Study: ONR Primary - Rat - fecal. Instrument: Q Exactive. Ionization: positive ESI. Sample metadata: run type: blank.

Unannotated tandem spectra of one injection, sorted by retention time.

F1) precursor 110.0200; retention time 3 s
87.0042 100
77.9990 13
88.0045 13
96.0095 8
72.9375 5
69.9344 5
105.0035 5
97.0096 4
67.0546 4

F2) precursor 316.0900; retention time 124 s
293.0745 100
316.0899 11
148.9774 11
275.0631 8
208.9809 6
294.0784 5
210.0695 5
54.9390 4
56.9504 4

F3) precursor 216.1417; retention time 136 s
216.1417 100
151.9409 49
80.9480 31
133.9300 22
92.0527 21
176.1468 14
90.9768 6
152.9643 5
74.0968 5
134.9541 5
73.0483 3

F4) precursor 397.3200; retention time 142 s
379.3144 100
397.3256 28
380.3173 11
320.0467 6
225.0599 5
59.0026 4
54.9317 4

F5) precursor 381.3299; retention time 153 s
381.3300 100
145.0429 23
184.8885 11
129.0484 9
229.7743 7
231.9803 7
78.0995 6
308.2515 6
89.9920 6
56.0718 5

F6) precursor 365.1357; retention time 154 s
365.1360 100
184.8884 22
243.0985 3
270.0065 2

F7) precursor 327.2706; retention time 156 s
95.0159 100
327.2701 25
77.0056 20
90.9767 15
263.8909 5
113.0262 4
280.7782 4
95.0858 3
163.0546 3

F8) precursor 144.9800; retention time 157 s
121.9661 100
103.9555 21
62.9294 19
144.9821 4

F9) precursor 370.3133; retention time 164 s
136.0424 100
370.3125 30
118.0319 16
95.0159 12
77.0053 4

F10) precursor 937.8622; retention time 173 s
229.0016 100
214.9864 44
247.0118 27
213.0065 25
232.9963 13
197.0123 9
198.9913 8
375.0494 6
230.9826 6
78.0982 6

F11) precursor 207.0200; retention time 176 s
115.9641 100
133.9746 31
184.0012 10
165.9910 8
156.9913 5
116.9724 3

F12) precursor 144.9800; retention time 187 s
121.9661 100
62.9295 18
103.9555 14
144.9821 6

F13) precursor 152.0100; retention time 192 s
88.0043 100
97.0095 46
115.9641 17
100.0141 15
111.0203 13
89.0020 11
133.9746 10
138.9804 9
98.0072 8
78.9992 4
110.0713 4

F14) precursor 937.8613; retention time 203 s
229.0017 100
214.9859 54
213.0068 36
232.9968 26
247.0118 11
197.0118 9
198.9911 8
248.9922 7
230.0007 7
605.0419 5
741.5948 5
385.9038 5
190.0756 5
128.9049 4

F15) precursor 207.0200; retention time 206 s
115.9642 100
133.9747 26
184.0017 11
165.9911 7
156.9906 5
116.9724 5

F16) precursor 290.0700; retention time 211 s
267.0587 100
121.9662 43
265.0432 13
290.0740 8
163.0180 7
166.9697 6
122.1359 5
69.1029 5
56.9093 4

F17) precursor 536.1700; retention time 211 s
299.0614 100
167.0555 41
91.0574 22
149.0450 17
73.0471 12
281.0506 12
300.0626 12
344.9762 11
239.0948 9
415.0371 9
359.0293 7
225.0428 5
223.0638 5
283.0305 4

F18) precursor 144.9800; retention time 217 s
121.9662 100
62.9295 18
103.9556 17
144.9822 4

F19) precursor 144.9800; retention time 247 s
121.9662 100
103.9556 19
62.9295 18
144.9822 4

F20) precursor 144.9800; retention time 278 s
121.9661 100
62.9294 19
103.9555 19
144.9821 4

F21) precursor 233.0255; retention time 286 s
104.0083 100
87.9771 37
147.0143 13
210.8988 12
187.8823 8
163.0449 6
61.0304 5
59.9507 5

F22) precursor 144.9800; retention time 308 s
121.9661 100
62.9294 18
103.9556 17
144.9821 5

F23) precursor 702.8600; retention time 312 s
226.9515 100
90.9767 70
158.9638 53
402.9955 7
639.9490 7
576.9049 7
359.2796 6
618.5966 6
101.0329 5
58.9931 5
58.9825 4

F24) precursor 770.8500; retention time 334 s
226.9515 100
158.9639 46
90.9767 39
724.1896 8
350.8037 7
362.9266 7
767.8037 7
741.8819 7
88.9991 7
350.7586 7

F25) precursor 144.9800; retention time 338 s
121.9661 100
62.9295 20
103.9555 19
144.9821 4

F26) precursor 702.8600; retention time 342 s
226.9515 100
90.9766 55
158.9640 51
362.9263 7
294.9377 5
243.1248 4
217.8671 4

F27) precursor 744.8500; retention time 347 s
200.9522 100
64.9778 60
336.9276 22
90.9766 4
226.9518 3
404.9161 3

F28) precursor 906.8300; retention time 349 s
226.9516 100
158.9642 60
90.9766 47
362.9269 13
430.9127 9

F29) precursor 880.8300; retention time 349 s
200.9523 100
64.9778 44
90.9767 16
336.9267 15
158.9644 12
226.9518 9
404.9150 6

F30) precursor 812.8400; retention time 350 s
200.9523 100
64.9778 51
336.9273 27
90.9767 14
226.9518 9
158.9646 9
404.9145 7

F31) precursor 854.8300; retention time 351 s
174.9534 100
200.9525 52
310.9274 38
64.9778 32
90.9768 12
226.9512 12
242.9408 12
483.8491 9
158.9646 7
106.9860 7

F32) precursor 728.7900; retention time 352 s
252.8766 100
184.8890 61
320.8640 53
388.8510 21
321.1175 7
212.8401 6
126.0429 6
349.2507 5
79.9280 5
83.0459 4

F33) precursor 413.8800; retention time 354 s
90.9768 100
64.9781 44
158.9646 13
184.8895 11
93.0026 7
80.9481 7
201.0021 7

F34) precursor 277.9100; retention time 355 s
64.9778 100
90.9769 58
275.1074 7
123.0769 6
65.0312 5

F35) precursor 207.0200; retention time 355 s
115.9641 100
133.9747 29
184.0016 11
165.9911 8
156.9908 5
116.9724 4

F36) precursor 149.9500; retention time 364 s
105.9631 100
87.0042 62
107.9600 27
109.9587 24
113.9639 22
67.9354 17
131.9748 12
86.0068 12
140.9514 5
128.0194 5
108.9612 5
112.9671 5
146.9750 4
96.0093 4
77.9994 3

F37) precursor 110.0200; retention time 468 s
87.0042 100
77.9990 15
96.0093 10
88.0045 8
90.9480 3

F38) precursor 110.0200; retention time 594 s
87.0041 100
96.0093 11
77.9989 11
88.0043 9
97.0096 4
72.9374 3

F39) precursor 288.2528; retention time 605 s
90.9768 100
288.2529 74
270.2426 27
220.9349 10
165.0444 6
62.9178 5
82.8831 5

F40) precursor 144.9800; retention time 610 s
121.9661 100
62.9295 18
103.9555 12
144.9821 4
